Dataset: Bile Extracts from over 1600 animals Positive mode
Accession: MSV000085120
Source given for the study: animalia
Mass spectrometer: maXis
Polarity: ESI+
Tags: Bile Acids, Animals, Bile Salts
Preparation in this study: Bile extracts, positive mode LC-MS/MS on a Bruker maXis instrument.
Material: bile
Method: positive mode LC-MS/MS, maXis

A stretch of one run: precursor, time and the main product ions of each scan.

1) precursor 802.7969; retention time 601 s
#1 120.9943 / 544
#2 135.0043 / 956
#3 158.9678 / 1479
#4 200.9530 / 1599
#5 226.9537 / 10000
#6 270.9778 / 804
#7 294.9338 / 696
#8 336.9228 / 612
#9 362.9303 / 1019
#10 394.8781 / 580
#11 430.9016 / 584

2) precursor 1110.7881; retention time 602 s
#1 158.9648 / 2212
#2 200.9516 / 1172
#3 226.9540 / 10000
#4 294.9394 / 1318
#5 336.9323 / 1932
#6 362.9329 / 4661
#7 404.9138 / 887
#8 430.9146 / 6440
#9 498.8999 / 1683
#10 566.8472 / 1416
#11 566.8785 / 1951
#12 634.8796 / 1470
#13 702.8458 / 747
#14 770.8624 / 875

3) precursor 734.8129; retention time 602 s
#1 120.9876 / 593
#2 158.9271 / 759
#3 158.9647 / 2527
#4 200.9540 / 2444
#5 226.9510 / 10000
#6 227.9437 / 577
#7 228.9566 / 660
#8 256.9464 / 650
#9 260.9492 / 640
#10 270.9846 / 733
#11 294.9338 / 692
#12 362.9234 / 1118
#13 392.8895 / 733
#14 595.4771 / 494

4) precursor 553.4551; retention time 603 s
#1 158.9676 / 2197
#2 183.0682 / 884
#3 213.0042 / 641
#4 216.9193 / 2737
#5 218.9202 / 547
#6 222.9773 / 579
#7 226.9513 / 1665
#8 296.2967 / 743
#9 308.9411 / 540
#10 550.6296 / 2620
#11 551.6335 / 1337
#12 553.4553 / 10000

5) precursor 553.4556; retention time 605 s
#1 148.9328 / 477
#2 158.9688 / 2025
#3 213.0075 / 698
#4 214.0253 / 553
#5 216.9276 / 1597
#6 226.9500 / 2212
#7 280.9964 / 546
#8 343.2238 / 484
#9 550.6207 / 1348
#10 551.5269 / 470
#11 551.5739 / 497
#12 551.6317 / 1431
#13 553.4614 / 10000

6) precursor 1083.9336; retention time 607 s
#1 226.9020 / 1049
#2 226.9519 / 5479
#3 270.9745 / 1484
#4 294.9370 / 951
#5 336.9225 / 1733
#6 404.9128 / 1953
#7 430.9128 / 1067
#8 472.8981 / 1206
#9 540.8780 / 1287
#10 553.3647 / 1305
#11 553.4537 / 10000
#12 554.4550 / 5664
#13 555.4582 / 1252
#14 608.8837 / 1675

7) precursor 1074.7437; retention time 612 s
#1 158.9640 / 1675
#2 200.9554 / 1019
#3 226.9147 / 1462
#4 226.9521 / 10000
#5 256.9655 / 807
#6 294.9390 / 821
#7 362.9290 / 2800
#8 394.8939 / 1066
#9 430.8299 / 933
#10 430.9171 / 4658
#11 498.9145 / 1072
#12 530.8541 / 1323
#13 540.8945 / 900
#14 634.8524 / 1152

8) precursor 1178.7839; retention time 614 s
#1 158.9660 / 2383
#2 226.9516 / 10000
#3 270.9783 / 649
#4 294.9501 / 744
#5 336.9308 / 996
#6 362.8786 / 681
#7 362.9298 / 3083
#8 430.9127 / 4988
#9 498.8572 / 1122
#10 498.9025 / 3789
#11 566.8875 / 1998
#12 634.8717 / 2529
#13 702.8527 / 1520
#14 770.8535 / 864

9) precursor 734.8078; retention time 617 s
#1 135.0056 / 568
#2 158.9647 / 3164
#3 200.9506 / 1407
#4 216.9228 / 865
#5 226.9520 / 10000
#6 256.9553 / 448
#7 270.9750 / 1046
#8 294.9312 / 760

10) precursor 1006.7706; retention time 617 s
#1 158.9633 / 968
#2 200.9439 / 1420
#3 216.9272 / 856
#4 226.9506 / 10000
#5 227.9510 / 547
#6 294.9354 / 1069
#7 362.9254 / 2576
#8 394.8883 / 466
#9 430.8441 / 684
#10 430.9076 / 3340
#11 498.9153 / 598
#12 540.8899 / 699
#13 702.8620 / 471
#14 1005.1655 / 558

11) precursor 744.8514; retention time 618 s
#1 135.0039 / 1085
#2 158.9684 / 781
#3 200.9528 / 10000
#4 216.9290 / 450
#5 226.9504 / 3289
#6 227.9463 / 426
#7 268.9422 / 410
#8 269.9909 / 446
#9 270.9442 / 406
#10 270.9770 / 1873
#11 336.8750 / 402
#12 336.9273 / 2930
#13 404.9014 / 662
#14 472.8695 / 635

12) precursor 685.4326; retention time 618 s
#1 107.9658 / 419
#2 158.9607 / 795
#3 190.9372 / 478
#4 190.9687 / 413
#5 200.9536 / 655
#6 216.9169 / 789
#7 226.8947 / 612
#8 226.9540 / 1729
#9 255.0069 / 419
#10 299.0566 / 429
#11 478.9983 / 424
#12 617.5242 / 472
#13 683.5633 / 451
#14 685.4358 / 10000
